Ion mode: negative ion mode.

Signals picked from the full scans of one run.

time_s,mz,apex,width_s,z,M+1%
1129,246.930,5.4e4,15,-,-
1130,162.903,1.5e5,6,-,-
1130,229.022,1.3e5,9,-,-
1130,200.958,7.8e4,24,-,-
1130,295.039,7.4e4,10,-,-
1130,401.077,5.2e4,4,-,-
1130,312.902,5.0e4,4,-,-
1130,486.856,4.3e4,4,-,-
1131,162.968,2.6e5,12,-,-
1131,163.015,1.6e5,6,-,-
1131,188.927,7.3e4,9,-,-
1131,295.034,6.1e4,7,-,-
1131,76.200,4.3e4,6,-,-
1133,122.973,1.6e5,12,-,-
1133,122.964,1.2e5,9,-,-
1133,944.028,1.0e5,6,-,-
1133,845.231,9.2e4,6,-,-
1133,162.970,8.2e4,10,-,-
1133,122.974,6.1e4,4,-,-
1133,146.987,5.7e4,9,-,-
1133,84.991,4.3e4,7,-,-
1134,101.061,4.5e4,6,-,-
1134,151.958,4.2e4,6,-,-
1134,454.853,4.1e4,3,-,-
1136,803.408,6.6e4,6,-,-
1136,180.959,6.2e4,12,-,-
1137,794.734,6.9e4,6,-,-
1137,865.377,6.1e4,6,-,-
1139,355.874,2.7e5,12,1,10
1139,726.752,1.6e5,9,1,17
1139,640.783,1.4e5,8,1,30
1139,779.736,1.3e5,8,-,-
1139,830.054,1.3e5,4,-,-
1139,799.732,1.2e5,9,-,-
1139,746.748,1.2e5,10,-,-
1139,832.716,8.9e4,8,-,-
1139,808.064,7.6e4,6,-,-
1139,905.697,7.2e4,6,-,-
1139,885.700,6.0e4,7,-,-
1139,112.987,4.4e4,9,-,-
1139,100.959,4.1e4,9,-,-
1140,620.787,1.3e5,10,1,15
1140,567.803,7.9e4,10,-,-
1140,522.807,3.3e5,11,1,7
1140,693.767,1.8e5,8,1,16
1140,946.673,1.1e5,11,-,-
1140,754.738,1.0e5,6,-,-
1140,587.799,1.0e5,8,1,16
1140,461.838,7.6e4,9,-,-
1140,409.357,6.7e4,6,2,66
1140,668.766,5.1e4,12,-,-
1140,674.273,4.6e4,8,2,59
1140,893.689,4.2e4,6,-,-
1141,628.774,3.1e5,8,1,9
1141,408.856,3.0e5,11,1,15
1141,673.771,1.6e5,9,1,17
1141,681.758,8.1e4,6,1,46
1141,648.770,7.4e4,6,1,58
1142,139.976,3.7e5,6,-,-
1142,840.708,2.4e5,9,-,-
1142,375.870,2.3e5,12,1,13
1142,562.801,2.0e5,11,1,9
1142,734.739,1.7e5,11,-,-
1142,787.723,1.0e5,8,-,-
1142,701.753,9.7e4,8,-,-
1142,807.718,5.5e4,6,-,-
1142,575.790,4.7e4,9,-,-
1143,456.835,5.7e5,11,1,5
1143,856.681,1.5e5,6,-,-
1143,750.716,1.4e5,8,-,-
1143,363.861,1.4e5,6,1,19
1143,284.899,1.1e5,10,-,-
1143,383.857,9.7e4,6,1,18
1143,636.761,9.6e4,5,1,30
1143,595.786,8.6e4,7,-,-
1143,962.646,8.4e4,6,-,-
1143,709.741,8.3e4,6,-,-
1143,689.745,7.9e4,5,1,30
1143,117.929,7.7e4,17,-,-
1143,220.945,7.6e4,14,-,-
1143,286.917,6.7e4,13,-,-
1143,656.757,6.5e4,6,1,31
1143,326.910,5.7e4,10,-,-
1143,603.773,4.9e4,5,1,39
1143,477.812,4.6e4,6,-,-
1143,392.882,4.6e4,11,-,-
1144,644.748,1.4e5,6,1,31
1144,684.743,4.6e4,6,-,-
1145,117.019,5.5e5,8,-,-
1145,538.780,1.9e5,8,1,9
1145,872.654,1.2e5,8,-,-
1145,578.775,1.2e5,8,-,-
1145,288.896,8.0e4,15,-,-
1145,434.815,7.4e4,9,-,-
1145,697.732,7.1e4,5,1,27
1145,469.825,6.0e4,5,-,-
1145,206.918,6.0e4,14,-,-
1145,672.730,5.9e4,5,1,35
1145,978.619,5.9e4,6,-,-
1145,611.763,5.1e4,5,1,39
1145,391.844,4.8e4,8,-,-
1145,717.727,4.7e4,6,-,-
1145,134.047,4.7e4,12,-,-
1145,664.744,4.4e4,6,1,42
1146,472.809,2.8e5,9,1,7
1146,371.848,6.3e4,8,-,-
1146,424.830,1.3e5,6,1,27
1146,660.721,1.1e5,7,-,-
1146,766.689,8.0e4,6,-,-
1146,652.735,4.6e4,6,1,64
1146,493.785,4.6e4,5,1,31
1146,599.751,4.4e4,6,1,45
1146,619.750,4.2e4,6,1,51
1146,994.594,4.1e4,6,-,-
1147,432.817,5.5e5,9,1,6
1148,488.783,2.0e5,9,1,7
1148,554.757,1.6e5,8,-,-
1148,180.933,9.1e4,17,-,-
1148,440.804,9.0e4,6,1,35
1148,594.749,8.7e4,8,-,-
1148,676.698,8.3e4,8,1,39
1148,782.663,7.7e4,6,-,-
1148,888.628,6.1e4,6,-,-
1148,556.754,4.3e4,8,-,-
1149,448.791,4.2e5,9,1,8
1149,140.940,1.9e5,23,-,-
1149,180.953,9.1e4,23,-,-
1149,798.636,7.8e4,6,-,-
1149,920.575,4.1e4,5,-,-
1149,684.684,4.1e4,5,-,-
1150,382.819,4.6e5,12,1,4
1150,504.757,1.4e5,11,-,-
1150,570.730,1.2e5,9,-,-
1150,302.891,4.0e4,13,-,-
1151,692.672,7.8e4,6,1,42
1151,610.725,5.8e4,10,-,-
1151,548.746,5.3e4,11,-,-
1151,814.611,5.3e4,8,-,-
1151,936.548,4.1e4,6,-,-
1152,708.645,6.7e4,8,1,30
1152,830.584,5.6e4,9,-,-
1152,156.952,5.1e4,21,-,-
1152,626.698,4.9e4,9,-,-
1152,116.955,4.4e4,12,-,-
1152,506.755,4.1e4,10,-,-
1154,464.765,3.4e5,12,1,7
1154,262.878,2.5e5,15,-,-
1154,161.958,2.6e5,21,-,-
1154,200.942,1.1e5,18,-,-
1154,586.704,1.0e5,12,1,7
1154,304.870,9.5e4,13,-,-
1154,564.722,6.8e4,12,-,-
1154,846.560,6.1e4,11,-,-
1154,404.827,5.4e4,9,-,-
1154,604.676,4.8e4,14,-,-
1154,724.619,4.7e4,14,-,-
1154,522.729,4.1e4,12,-,-
1155,398.793,4.4e5,17,1,4
1155,520.731,1.2e5,12,-,-
1155,161.010,4.0e5,199,-,-
1155,480.738,3.1e5,21,1,7
1155,194.909,3.0e5,18,-,-
1155,320.844,2.4e5,17,-,-
1155,98.949,6.7e4,12,-,-
1155,442.783,6.5e4,17,-,-
1155,322.842,6.0e4,16,-,-
1155,196.927,5.9e4,22,-,-
1155,282.888,4.3e4,17,-,-
1155,116.963,4.3e4,20,-,-
1157,580.696,8.2e4,28,-,-
1157,118.958,5.3e5,31,-,-
1157,360.798,2.4e5,20,-,-
1157,129.031,2.0e5,511,-,-
1157,141.974,1.6e5,28,-,-
1157,536.704,8.5e4,31,-,-
1157,260.906,7.2e4,13,-,-
1157,196.907,4.3e4,18,-,-
1157,318.865,4.2e4,18,-,-
1157,158.971,4.1e4,29,-,-
1158,618.654,8.6e4,32,1,12
1158,119.002,2.0e5,29,-,-
1158,156.914,1.7e5,25,-,-
1158,97.984,1.7e5,28,-,-
1158,602.678,9.9e4,19,1,8
1158,298.862,9.9e4,17,-,-
1158,216.916,4.2e4,26,-,-
1160,740.592,4.8e4,26,-,-
1160,702.637,4.0e4,15,-,-
1161,336.818,3.9e5,20,1,4
1161,374.774,3.8e5,20,-,-
1161,414.767,3.4e5,23,-,-
1161,496.712,2.3e5,25,-,-
1161,436.775,1.2e5,21,-,-
1161,416.765,1.1e5,25,-,-
1161,498.710,1.1e5,25,-,-
1161,420.801,9.9e4,14,-,-
1161,458.757,8.5e4,22,-,-
1161,240.858,5.7e4,20,-,-
1161,438.773,4.8e4,17,-,-
1161,620.652,4.6e4,28,-,-
